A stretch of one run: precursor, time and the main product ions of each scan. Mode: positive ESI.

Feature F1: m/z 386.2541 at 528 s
MAIN PEAKS [>15%]: 207.1018,177.1276,87.0442,121.0649,263.1642 | OTHER PEAKS [<15%]: 313.1642,163.0755,133.0858,205.0998,219.1382,89.0598

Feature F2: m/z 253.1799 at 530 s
MAIN PEAKS [>15%]: 127.0754,95.0492,221.1538,179.1431,163.1119,121.1012,203.1431,109.0649,161.1326 | OTHER PEAKS [<15%]: 119.0856,107.0856,85.0649,161.0963,145.1012,133.1013,105.0699,159.1170,123.0805,121.0649,93.0699,235.1696,185.1325,95.0856,175.1483,81.0701,137.0962,143.0856,147.0805,177.1274,109.1013,135.1169,217.1586,253.1808,97.0648,113.0598,135.0807

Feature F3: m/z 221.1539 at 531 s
MAIN PEAKS [>15%]: 95.0492,221.1536,203.1432,93.0700 | OTHER PEAKS [<15%]: 119.0856,185.1326,161.1327,163.1119,161.0962,121.1013,105.0700,145.1013,133.1012,107.0856,159.1172,147.0805,95.0856,143.0855,179.1431,147.1169,177.1276,85.0650,109.1013,81.0337,81.0701,123.0807,175.1482,121.0648,135.1168,157.1015,91.0544,109.0646,175.1121,165.0916,79.0546,189.0903

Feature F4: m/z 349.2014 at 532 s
MAIN PEAKS [>15%]: 349.2003,257.1538,331.1902,285.1850,313.1800,219.1018,193.0863,173.0961,107.0858,275.1643,303.1957,203.1067,119.0859,229.1238,271.1694,187.1123,183.1166,221.1160,197.1326,133.1012,121.1016,211.1479,95.0858,145.1012,157.1015,171.1169,261.1474,135.0805,163.1120,81.0702,123.0807,169.1014,161.0962,109.1017,93.0700,175.1120

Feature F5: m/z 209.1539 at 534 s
MAIN PEAKS [>15%]: 107.0856,95.0856,133.1013,209.1536,173.1327,191.1432,84.9599,81.0701,151.1120,105.0701,131.0857,149.1327,153.0910,85.0649,135.0805,93.0700,97.0648,121.1012,163.1485 | OTHER PEAKS [<15%]: 109.1014,135.1169,149.0963,147.1170,145.1010,109.0648,125.0962,91.0542,119.0858,99.0807,143.9965,111.0804,123.0806,163.1119,79.0545,121.0650,102.9703

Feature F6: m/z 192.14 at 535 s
MAIN PEAKS [>15%]: 119.0493,192.1384,130.0101,121.0047 | OTHER PEAKS [<15%]: 100.0757,151.0283,139.0153,144.0241,153.0258,149.0238,111.9992,158.0415

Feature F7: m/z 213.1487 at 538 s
MAIN PEAKS [>15%]: 139.0755,111.0806,125.0599,97.1012 | OTHER PEAKS [<15%]: 213.1473,88.0757,195.1381,93.0701,97.0649,107.0857,121.1014,135.1166,83.0856,153.0912,95.0856,130.0100,149.1327,171.1173,172.1699,109.1013,81.0701,167.1428,121.0048,135.0803,79.0543,157.1009,125.0962,181.0859,195.1017

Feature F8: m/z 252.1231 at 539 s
MAIN PEAKS [>15%]: 252.1232,196.0605,224.0920 | OTHER PEAKS [<15%]: 178.0500,217.1588

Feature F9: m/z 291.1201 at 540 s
MAIN PEAKS [>15%]: 291.1203 | OTHER PEAKS [<15%]: 245.1540,273.1487,273.1848,231.1389,145.1013,227.1429,171.1173,107.0857,157.1015,159.1173,95.0854,123.0807,93.0701,81.0700,199.1479,151.0753,105.0701,133.1010,119.0856,121.1014,109.0648,169.0844,213.1274,189.1272,173.1326,173.0962,189.0915,185.1329,143.0856,153.0911,231.1748,273.2411,255.1741,215.1433,109.1012

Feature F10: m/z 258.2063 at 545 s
MAIN PEAKS [>15%]: 226.1803,180.1747,163.1482 | OTHER PEAKS [<15%]: 181.1587,81.0700,173.1326,95.0855,107.0856,83.0857,121.1012,208.1696,97.1012,198.1852,93.0699,111.0805,131.0856,97.0648,109.1012

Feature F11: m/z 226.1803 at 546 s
MAIN PEAKS [>15%]: 226.1801,180.1748,163.1483,81.0701,83.0857,95.0856,107.0856,121.1012,97.1012 | OTHER PEAKS [<15%]: 162.0075,93.0700,181.1587,198.1853,208.1699,173.1326,124.1121,84.9599,114.0916,100.0757,111.0806,97.0649,143.9968,109.1013,79.0545,138.1276,135.1169,110.0965,190.1593,131.0856,96.0808,128.1069,125.0963,86.0601,123.1167,100.1119,91.0541

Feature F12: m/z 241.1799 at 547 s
MAIN PEAKS [>15%]: 157.1225,89.0234,85.1013,113.0961,241.1808,95.0856,223.1694,109.1012,187.1480,121.1013,135.1168,81.0701,191.1795,147.1170,107.0856,97.1013,123.1168,181.1224 | OTHER PEAKS [<15%]: 111.0441,93.0700,83.0857,163.1116,153.1274,191.1066,145.1013,131.0855,155.1431,97.0649,209.1171,227.1280,83.0493,111.0803,119.0856,79.0545,123.0807,109.0647

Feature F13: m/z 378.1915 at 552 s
MAIN PEAKS [>15%]: 137.0599,163.0756,181.0862,109.0286 | OTHER PEAKS [<15%]: 225.1125,378.1919,135.0441,109.0650,91.0543,361.1647,107.0492,317.1389,207.1018,119.0493,111.0441,129.0182,81.0701

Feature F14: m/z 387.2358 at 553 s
MAIN PEAKS [>15%]: 93.0702,107.0858,203.1069,95.0856,119.0856,97.0648,133.1014,81.0701,171.1168,109.0649,121.1013,123.0806,95.0493,105.0701,369.2437,131.0857,157.1017,145.1015,99.0440,175.1116,355.1917,135.0807,369.1691,161.0965,85.0649,109.1016,327.1959,355.1543,195.1169,323.2020,149.0967,151.1120,143.0859,147.1173,173.0965,185.1331

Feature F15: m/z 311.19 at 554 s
MAIN PEAKS [>15%]: 209.1174,237.1124,255.1228 | OTHER PEAKS [<15%]: 153.0547,293.1747,111.0441,191.1070,181.0497,181.1222

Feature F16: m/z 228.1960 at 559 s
MAIN PEAKS [>15%]: 95.0854,109.1010,175.1478,81.0699,83.0855,97.1010,133.1009,193.1584,119.0853 | OTHER PEAKS [<15%]: 93.0698,147.1165,111.0802,151.1479,97.0646,123.1165,107.0853,137.0958,228.1954,105.0697,79.0543,91.0541,149.1323,211.1689,135.1165,121.1009,85.0647,123.0802,111.1166,99.0802,151.1116,129.0907,125.0958,115.0751,210.1849

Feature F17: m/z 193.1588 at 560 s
MAIN PEAKS [>15%]: 193.1585,175.1483,95.0856,133.1012,119.0856,81.0701,109.1012,93.0699,147.1169,107.0856,149.1326,105.0699 | OTHER PEAKS [<15%]: 91.0543,135.1168,121.1011,120.0525,79.0552,97.0649,137.0962,111.0804,119.0492,123.0804,83.0857,85.0650,83.0493,109.0649,99.0804,151.1120

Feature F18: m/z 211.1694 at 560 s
MAIN PEAKS [>15%]: 95.0856,175.1482,109.1012,81.0701,83.0857,133.1012,119.0856,97.1012,193.1587,211.1696,93.0700,97.0649,147.1169 | OTHER PEAKS [<15%]: 105.0699,107.0856,91.0543,151.1482,149.1326,137.0961,79.0544,135.1168,121.1012,111.0805,123.0805,85.0649,123.1168,111.1167,151.1121,83.0493,99.0805,109.0648,85.0286,125.0963,155.1066

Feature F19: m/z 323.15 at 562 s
MAIN PEAKS [>15%]: 323.1466,251.1254 | OTHER PEAKS [<15%]: 113.0599,95.0856,193.0842

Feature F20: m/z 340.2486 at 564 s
MAIN PEAKS [>15%]: 95.0856,305.2108,287.2003,209.1173 | OTHER PEAKS [<15%]: 181.1223,229.1588,121.1012,322.2531,113.0962,135.1169,135.0805,161.0962,93.0700,109.1013,107.0855,269.1900,119.0855,133.1013,137.0960,277.2160,175.1119,193.1224,157.1012,81.0701,163.1120,247.1696,121.0648,259.2059,245.1904,123.0804,125.0963,241.1953,145.1010,149.1328,105.0697,179.1063

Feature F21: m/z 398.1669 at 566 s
MAIN PEAKS [>15%]: 297.0458,398.1667,283.0304 | OTHER PEAKS [<15%]: 285.0456,339.0935

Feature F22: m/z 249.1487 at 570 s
MAIN PEAKS [>15%]: 249.1487 | OTHER PEAKS [<15%]: 147.0805,193.0860,175.0755,221.1539,119.0856,231.1384,165.0912,173.1324,133.1013,231.1736,189.1640,189.1274,217.1229,203.1433,215.1073,91.0542,175.0581,147.1166,95.0857,161.0423,107.0856,121.1014,171.1169,161.0961,175.1115,161.1332,105.0699,185.1330,109.1010,145.1016,189.0731,203.1798,187.1485,175.1481,81.0700

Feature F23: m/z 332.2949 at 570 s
MAIN PEAKS [>15%]: 219.1746,332.2947,114.1278 | OTHER PEAKS [<15%]: 314.2831,95.0856,163.1119

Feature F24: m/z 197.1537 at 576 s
MAIN PEAKS [>15%]: 197.1537 | OTHER PEAKS [<15%]: 123.0805,95.0856,127.0754,151.1482,141.0910,97.1012,83.0857,109.1013,109.0649,81.0701,83.0493,126.0676,85.0650,179.1429,79.0543,137.0962,113.1325,99.0805,123.1165

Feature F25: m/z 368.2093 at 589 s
MAIN PEAKS [>15%]: 368.2093,350.2848 | OTHER PEAKS [<15%]: 353.1860,333.2062,315.1964,338.1619,223.1133,352.1787,225.1276,123.0806,171.1170,95.0868,147.0442,119.0871,107.0857,205.1232,133.1015,109.1015,189.1273,351.2166,350.2122,161.1342,219.1396,159.1185,207.1185,121.1027,173.1342,81.0711,93.0713,273.1859,297.1855,185.1339,319.1920,287.2010,145.1027,175.1499

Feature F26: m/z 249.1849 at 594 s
MAIN PEAKS [>15%]: 249.1850,213.1640,231.1745 | OTHER PEAKS [<15%]: 203.1797,163.1483,133.1013,189.1638,147.1169,173.1327,107.0856,207.1746,171.1170,161.1326,177.1640,221.1902,165.1276,95.0856,121.1013,109.1013,119.0857,81.0701,145.1013,157.1014,135.1169,125.0962,175.1120,93.0699,149.1326,189.1278,159.1171,123.1169,185.1329,105.0699,131.0858,198.1399,121.0652

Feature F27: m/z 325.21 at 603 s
MAIN PEAKS [>15%]: 131.1068,213.0888 | OTHER PEAKS [<15%]: 82.9894,123.0205,81.0701,99.0805,109.1013,121.1012,95.0855,181.0626,107.0856,93.0699

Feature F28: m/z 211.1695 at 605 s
MAIN PEAKS [>15%]: 95.0856,211.1694,109.1013,123.0805,165.1639,123.1168,141.0910,97.1012,83.0857,81.0701,137.0962,85.1013 | OTHER PEAKS [<15%]: 127.0754,109.0649,113.0597,95.0492,125.0598,99.0805,155.1067,111.1169,83.0493,85.0650,140.0832,151.1119,154.0990,93.0700,193.1588,137.1323,151.1483,79.0544,112.0519,113.0960

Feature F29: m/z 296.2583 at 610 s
MAIN PEAKS [>15%]: 279.2319,95.0856,81.0701,109.1013,113.0962,123.1169,261.2217,121.1012,85.1014,135.1169,133.1013,149.1329,107.0857 | OTHER PEAKS [<15%]: 93.0700,243.2110,83.0858,111.0806,147.1170,97.1013,79.0543,137.1326,173.1326,153.1272,141.1272,167.1434,131.0856,163.1488,91.0542,119.0857,99.0805,161.1325,251.2364,97.0650,105.0700,151.1483,151.1120

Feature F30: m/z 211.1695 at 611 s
MAIN PEAKS [>15%]: 211.1694,109.1013,127.0755,95.0856,165.1640,123.1169,83.0857,81.0701,85.1013,109.0649,123.0806,97.1013 | OTHER PEAKS [<15%]: 137.0962,95.0492,113.0597,85.0650,141.0912,111.1169,98.9843,155.1070,193.1585,79.0545,137.1323,151.1483,151.1122,175.1480,99.0804,93.0699,126.0676,107.0856,83.0493,119.0855,135.1169,99.0439,121.1013,169.1011

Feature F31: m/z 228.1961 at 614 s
MAIN PEAKS [>15%]: 95.0856,175.1483,109.1013,81.0701,83.0857,193.1588,97.1012,133.1012,119.0856 | OTHER PEAKS [<15%]: 147.1168,151.1482,93.0700,228.1959,111.0805,211.1694,137.0962,97.0649,123.1168,107.0856,149.1326,105.0699,135.1168,121.1012,85.0649,123.0804,79.0544,91.0542,111.1169,151.1119,99.0805,129.0910,210.1852,125.0962,115.0753,155.1066

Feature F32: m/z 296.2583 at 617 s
MAIN PEAKS [>15%]: 279.2318,81.0701,95.0856,153.1275,261.2213,109.1013,135.1169,121.1013,107.0856,93.0700,83.0857,123.1169,243.2109,141.1274,79.0545,149.1326,233.2265,97.1012,137.1326 | OTHER PEAKS [<15%]: 163.1482,131.0856,133.1013,173.1327,97.0648,251.2371,145.1013,278.2478,147.1169,119.0856,149.0964,183.1381,161.1326,135.0805,111.0805,151.1482,159.1170

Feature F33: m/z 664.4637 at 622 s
MAIN PEAKS [>15%]: 89.0598,133.0860,277.2162,233.1902,121.0649,177.1122,87.0442,165.0914,147.0806 | OTHER PEAKS [<15%]: 131.0704,647.4372,321.2435,664.4723,191.1066,209.1177,149.0965,135.0807,535.3116,447.3491,259.2058,235.1331,167.1070,175.0965,107.0857,211.1333,221.1381,107.0702,93.0698,193.1229,119.0855,303.2320

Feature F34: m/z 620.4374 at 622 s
MAIN PEAKS [>15%]: 89.0598,133.0860,277.2161,233.1902,121.0649,177.1124,603.4108,87.0442,165.0912 | OTHER PEAKS [<15%]: 147.0805,321.2421,620.4391,491.2852,209.1173,131.0704,191.1065,149.0963,175.0969,221.1389,447.3473,163.1120,259.2055,211.1333,193.1221,235.1330,135.0804,93.0700,303.2321,167.1066,559.3870,119.0492,255.1599,119.0858,330.3171,403.2331,107.0857

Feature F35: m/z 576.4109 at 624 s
MAIN PEAKS [>15%]: 89.0598,133.0860,277.2162,121.0649,233.1902,165.0912,559.3853,177.1125,447.2587,147.0806 | OTHER PEAKS [<15%]: 87.0442,209.1173,321.2426,576.4081,149.0960,191.1064,131.0703,93.0700,447.3452,221.1380,163.1118,135.0806,83.0494,175.0966,119.0857,259.2060,167.1068,235.1332,359.2076,211.1334,303.2313,255.1598,286.3111,403.2338,81.0702,126.0551

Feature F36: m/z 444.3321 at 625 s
MAIN PEAKS [>15%]: 315.1803,89.0598,121.0649,133.0860,165.0912,427.3057,209.1174,277.2160,233.1902 | OTHER PEAKS [<15%]: 147.0805,177.1125,93.0699,227.1280,271.1542,87.0442,321.2423,149.0962

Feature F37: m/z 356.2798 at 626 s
MAIN PEAKS [>15%]: 227.1280,121.0648,165.0912,89.0598,133.0860 | OTHER PEAKS [<15%]: 93.0699,139.0754,147.0805,209.1173,183.1017,95.0491

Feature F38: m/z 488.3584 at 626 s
MAIN PEAKS [>15%]: 89.0598,359.2069,133.0860,121.0649,165.0912,277.2163,471.3320,233.1902,209.1173,177.1126,147.0806 | OTHER PEAKS [<15%]: 87.0442,93.0700,271.1539,315.1807,321.2425,447.3460,144.0657,107.0858,191.1067,149.0958,163.1121,119.0858,135.0804,119.0493,159.1175,167.1074,81.0701,91.0543,177.1275,135.1169,109.1014,235.1335,253.1436,221.1378,419.1412

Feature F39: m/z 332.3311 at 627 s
MAIN PEAKS [>15%]: 332.3310,91.0543,240.2687

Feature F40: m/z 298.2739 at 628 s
MAIN PEAKS [>15%]: 141.1275,81.0701,97.1013,83.0857,245.2266,263.2371,95.0856,123.1169,109.1013,111.1169,107.0856,253.2527,133.1013,281.2474,147.1170,161.1327,119.0856,175.1483,121.1013,149.1327,135.1169,125.1327 | OTHER PEAKS [<15%]: 163.1481,137.1326,151.1120,165.1277,79.0545,179.1433,193.1588,105.0698,235.2427,179.1795,93.0700,91.0542,189.1640,167.1433

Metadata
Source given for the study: environmental samples
MS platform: Q Exactive
Material: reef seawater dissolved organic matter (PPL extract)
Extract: solid-phase extraction (PPL)
Setting: coral reef, Moorea
Title: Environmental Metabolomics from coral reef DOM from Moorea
